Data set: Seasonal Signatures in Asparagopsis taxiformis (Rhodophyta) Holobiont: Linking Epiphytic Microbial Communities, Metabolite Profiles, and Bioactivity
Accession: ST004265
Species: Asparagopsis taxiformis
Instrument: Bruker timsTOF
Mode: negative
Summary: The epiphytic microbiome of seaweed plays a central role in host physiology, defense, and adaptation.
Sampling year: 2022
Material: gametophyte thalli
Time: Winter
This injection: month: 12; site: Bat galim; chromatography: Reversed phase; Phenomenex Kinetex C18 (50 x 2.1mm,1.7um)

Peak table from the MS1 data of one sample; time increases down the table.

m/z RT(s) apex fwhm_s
720.294 615 1.6e4 11
328.286 615 9.1e3 9
734.309 615 5.1e3 9
124.924 617 1.3e4 16
126.922 617 1.3e4 15
335.296 617 5.4e3 7
311.296 619 2.1e4 7
270.208 621 4.3e3 11
389.309 623 1.4e5 79
375.294 625 8.8e4 68
296.260 625 5.3e3 8
459.327 625 4.7e3 16
228.833 626 4.3e3 137
686.309 628 9.1e4 16
700.324 628 3.5e4 16
609.437 628 2.1e4 7
323.296 628 2.0e4 7
516.288 628 5.5e3 16
397.333 628 4.9e3 7
329.289 630 9.6e4 47
297.280 630 2.4e4 9
676.277 630 6.9e3 15
445.333 630 4.0e3 9
475.323 634 5.5e3 11
423.348 634 4.9e3 7
668.319 635 3.1e4 9
682.334 635 1.3e4 9
465.358 635 6.6e3 9
479.374 635 6.2e3 7
331.287 635 5.6e3 63
417.339 637 2.1e4 7
477.359 637 1.8e4 7
463.343 637 1.7e4 7
541.012 637 1.1e4 6
745.511 637 7.6e3 11
759.526 637 7.0e3 9
961.610 637 3.9e3 13
720.295 641 1.1e4 11
734.309 641 5.7e3 13
818.308 641 5.2e3 32
326.271 643 4.5e4 9
112.986 643 3.0e4 51
695.428 643 1.9e4 9
736.289 643 1.3e4 17
344.281 643 1.0e4 15
282.281 643 9.8e3 9
789.573 643 8.8e3 21
832.324 643 5.7e3 30
569.406 643 3.9e3 15
395.390 645 4.9e4 19
775.557 645 1.1e4 19
831.676 645 9.5e3 71
690.284 645 8.2e3 23
433.229 645 7.1e3 6
663.488 645 7.1e3 82
732.294 645 6.2e3 9
726.260 645 4.9e3 9
765.530 645 4.2e3 21
687.579 647 1.4e5 66
162.983 647 2.4e4 6
450.297 647 1.8e4 99
534.303 647 6.8e3 6
547.422 647 6.8e3 82
562.485 647 4.8e3 9
307.196 647 3.9e3 74
607.458 647 3.8e3 21
715.610 649 8.2e3 66
397.333 649 6.0e3 8
620.485 649 5.6e3 70
161.101 649 5.0e3 53
771.527 650 1.2e4 11
785.543 650 9.9e3 11
476.387 650 6.8e3 61
761.498 650 4.8e3 9
336.328 652 1.4e5 8
617.483 652 7.7e4 79
396.349 652 1.6e4 6
663.401 652 8.5e3 8
611.330 652 8.0e3 55
761.579 652 5.6e3 70
172.958 652 5.2e3 23
232.925 652 5.0e3 9
533.407 654 1.3e5 58
641.574 654 2.8e4 46
785.670 654 2.7e4 61
681.412 654 7.4e3 9
597.368 654 6.5e3 46
701.542 654 4.3e3 46
473.386 656 2.1e5 66
462.359 656 1.4e5 6
701.594 656 7.5e4 53
654.303 656 7.0e4 8
677.550 656 6.5e4 28
533.352 656 5.1e4 53
484.306 656 4.5e4 8
239.078 656 3.1e4 74
856.509 656 1.2e4 29
820.532 656 8.4e3 30
880.553 656 8.0e3 31
821.646 656 6.6e3 30
